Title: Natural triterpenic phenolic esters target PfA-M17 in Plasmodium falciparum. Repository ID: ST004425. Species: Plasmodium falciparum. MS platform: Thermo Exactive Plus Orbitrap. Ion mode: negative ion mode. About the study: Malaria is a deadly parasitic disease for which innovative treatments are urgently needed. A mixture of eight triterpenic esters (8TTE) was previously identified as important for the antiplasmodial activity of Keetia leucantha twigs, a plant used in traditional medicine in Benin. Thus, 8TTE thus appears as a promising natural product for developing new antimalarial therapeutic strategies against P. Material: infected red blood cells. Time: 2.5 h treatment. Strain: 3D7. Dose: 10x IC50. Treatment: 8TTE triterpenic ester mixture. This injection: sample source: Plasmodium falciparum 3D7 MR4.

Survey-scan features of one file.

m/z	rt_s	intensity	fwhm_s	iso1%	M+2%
141.017	785	2.7e6	3	-	-
244.191	785	2.0e6	8	-	-
160.025	785	6.8e5	12	5	-
258.207	786	1.8e6	4	-	-
554.123	787	1.3e6	5	19	8
233.103	788	4.6e6	26	-	-
143.071	788	2.3e6	8	8	-
265.083	788	1.4e6	5	14	-
145.050	788	9.5e5	8	8	8
187.097	788	8.2e5	6	9	-
172.098	788	7.2e5	33	-	-
141.017	788	4.1e6	6	-	-
261.134	788	2.0e6	6	14	-
177.077	788	1.7e6	34	-	-
197.079	788	1.4e6	14	10	-
262.129	788	1.0e6	13	-	-
112.986	788	7.9e5	9	-	-
290.161	788	7.2e5	12	15	-
289.221	788	7.0e5	5	-	-
263.150	788	6.4e5	27	15	-
332.208	788	5.2e5	29	18	-
159.066	789	3.3e6	10	8	-
218.139	789	2.9e6	10	-	-
276.198	789	9.6e5	21	15	6
219.087	789	6.6e5	29	-	-
238.085	789	6.5e5	9	10	31
202.108	789	2.2e6	13	-	-
158.082	789	5.8e5	7	-	-
408.108	789	4.7e5	6	15	-
258.207	791	2.9e6	12	16	-
288.218	791	5.0e6	12	16	1
473.134	791	5.3e5	6	21	-
382.100	792	2.2e6	5	16	-
360.048	792	5.6e5	6	12	-
205.035	793	9.0e5	6	9	-
364.082	793	5.4e5	6	15	-
129.019	794	3.2e6	6	5	-
141.017	794	3.6e6	13	-	-
217.016	795	5.9e5	10	-	-
193.023	795	8.1e5	7	-	-
376.043	795	6.7e5	6	10	-
192.023	796	3.6e6	4	2	-
173.009	796	1.2e6	7	7	-
316.151	797	7.6e5	6	15	-
190.055	799	1.3e6	2	-	-
161.082	800	4.1e6	10	8	-
402.011	800	4.0e6	5	10	2
191.096	800	5.3e5	8	-	-
190.054	801	3.0e6	4	7	4
115.004	802	3.1e6	5	4	-
231.014	802	9.3e5	4	-	-
143.071	802	2.9e6	4	-	-
386.016	803	5.4e5	6	-	-
141.017	804	3.0e6	3	-	-
290.214	804	2.3e6	14	16	-
289.218	804	5.5e5	14	18	68
143.071	804	3.6e6	5	9	-
336.051	804	5.3e5	6	-	-
242.212	807	2.8e6	12	15	-
169.048	807	3.1e6	7	-	-
228.160	807	8.3e5	12	14	-
156.103	807	5.8e5	36	11	-
141.017	808	3.0e6	8	-	-
244.155	808	2.5e6	31	13	-
304.176	808	1.3e6	32	18	-
230.176	809	1.4e6	18	-	-
280.132	809	7.8e5	15	15	33
248.023	809	6.1e5	5	10	-
435.119	810	8.6e5	5	16	-
429.020	811	5.8e5	5	11	-
131.071	812	4.0e6	8	6	-
173.082	812	2.6e6	5	-	-
274.166	812	1.4e6	21	-	-
443.124	812	9.7e5	5	18	-
260.150	812	5.8e5	31	-	-
246.017	812	5.4e5	6	10	-
399.010	813	1.1e6	4	10	-
368.999	814	3.2e6	4	8	2
274.981	814	2.2e6	2	6	-
360.971	814	4.8e5	3	-	-
268.228	814	4.7e5	5	19	-
206.967	814	4.7e5	3	-	-
232.046	814	3.9e6	2	18	-
604.070	814	2.9e6	3	17	-
202.035	814	1.8e6	4	10	-
524.981	814	1.5e6	3	13	-
303.083	814	6.0e5	5	12	-
175.024	815	8.7e5	3	-	-
308.978	815	8.5e5	3	-	-
418.039	815	6.3e5	3	-	-
751.040	815	5.3e5	3	-	-
210.982	815	9.5e5	5	-	-
161.082	815	9.1e5	5	-	-
377.085	815	6.1e5	4	-	-
544.963	815	5.9e5	3	-	-
741.011	816	3.8e6	5	19	6
690.916	816	1.9e6	3	11	-
290.967	816	1.0e6	6	-	-
174.891	816	7.3e5	3	-	-
302.045	816	6.5e5	8	15	-
780.033	816	5.3e5	5	-	-
536.913	817	3.9e6	5	6	4
174.950	817	1.7e6	6	-	-
484.062	817	1.3e6	4	16	-
175.021	817	1.2e6	5	-	-
359.002	817	9.2e5	5	-	-
374.878	817	7.8e5	10	-	-
712.877	817	6.8e5	3	-	-
282.020	817	5.7e5	2	20	-
916.975	817	9.1e5	5	18	-
111.009	817	7.8e5	3	-	-
567.052	818	1.5e6	6	-	-
174.974	818	1.4e6	3	-	-
354.983	818	6.3e5	5	-	-
186.935	818	5.5e5	6	-	-
466.931	818	5.2e5	6	-	-
897.893	818	6.6e5	5	-	-
985.874	818	4.8e5	5	-	-
168.991	819	2.9e6	6	5	-
649.997	819	1.3e6	6	14	-
703.350	819	1.0e6	9	-	-
127.584	819	2.3e6	10	-	-
201.412	819	1.9e6	10	-	-
358.906	819	1.8e6	11	-	-
827.374	819	1.2e6	10	-	-
782.037	819	9.5e5	7	26	-
189.076	819	5.5e5	6	-	-
199.956	819	5.2e5	14	-	-
174.013	820	2.1e6	4	-	-
742.068	820	2.0e6	7	22	8
344.955	820	2.0e6	5	9	-
200.953	820	1.8e6	7	-	-
641.322	820	9.9e5	9	-	-
739.393	820	9.4e5	10	-	-
855.405	820	9.4e5	7	14	-
791.331	820	9.0e5	7	86	-
915.356	820	8.3e5	9	-	-
259.057	820	5.6e5	6	-	-
918.407	820	5.5e5	5	-	-
493.063	820	4.7e5	6	-	-
966.793	821	1.3e6	6	22	-
898.421	821	1.1e6	6	24	-
810.440	821	9.9e5	6	17	-
986.403	821	8.2e5	6	24	-
129.019	821	8.2e5	6	-	-
879.314	821	7.6e5	4	82	-
755.759	821	5.7e5	10	-	-
480.042	821	5.0e5	6	-	-
111.009	821	1.8e6	7	8	-
175.019	821	1.6e6	5	-	-
918.031	821	1.4e6	6	24	9
526.867	821	1.2e6	9	-	-
228.051	821	1.2e6	6	9	-
174.941	821	1.1e6	7	-	-
302.533	821	1.1e6	7	-	-
943.387	821	9.4e5	6	-	-
348.973	821	8.6e5	8	-	-
534.870	821	7.6e5	10	-	-
614.866	822	3.4e6	9	13	-
174.893	822	1.2e6	10	-	-
174.963	822	1.1e6	6	-	-
154.998	822	9.9e5	5	-	-
174.940	822	1.3e6	2	-	-
174.974	822	1.3e6	3	-	-
320.978	822	7.9e5	6	-	-
729.304	822	7.9e5	9	17	-
174.933	822	7.3e5	8	-	-
496.942	822	6.7e5	6	-	-
350.936	822	6.1e5	14	-	-
651.411	822	5.9e5	11	-	-
350.932	823	1.4e6	10	-	-
174.893	823	1.3e6	3	-	-
553.340	823	1.1e6	11	12	-
465.358	823	8.2e5	11	-	-
133.014	823	6.2e5	30	-	-
174.627	823	5.9e5	3	-	-
173.082	823	4.0e6	3	-	-
174.960	823	3.6e6	9	-	-
403.832	823	2.5e6	28	-	-
174.963	823	6.8e5	6	-	-
174.985	823	6.0e5	5	-	-
200.953	824	1.8e6	11	-	-
579.796	825	1.2e6	12	-	-
214.181	825	2.4e6	3	-	-
422.026	825	7.3e5	9	-	-
324.051	825	6.4e5	5	-	-
214.181	827	2.6e6	4	-	-
209.058	827	5.0e5	13	14	50
159.066	827	3.0e6	7	7	-
268.132	827	2.0e6	10	12	-
218.139	827	1.9e6	9	-	-
289.068	827	1.3e6	11	-	-
465.031	827	5.2e5	5	-	-
514.952	828	1.4e6	6	-	-
414.044	828	6.0e5	3	-	-
338.989	829	2.3e6	6	8	40
280.132	829	7.1e5	11	17	-
350.910	829	6.9e5	17	-	-
175.021	829	5.9e5	7	-	-
663.086	829	7.7e5	5	23	-
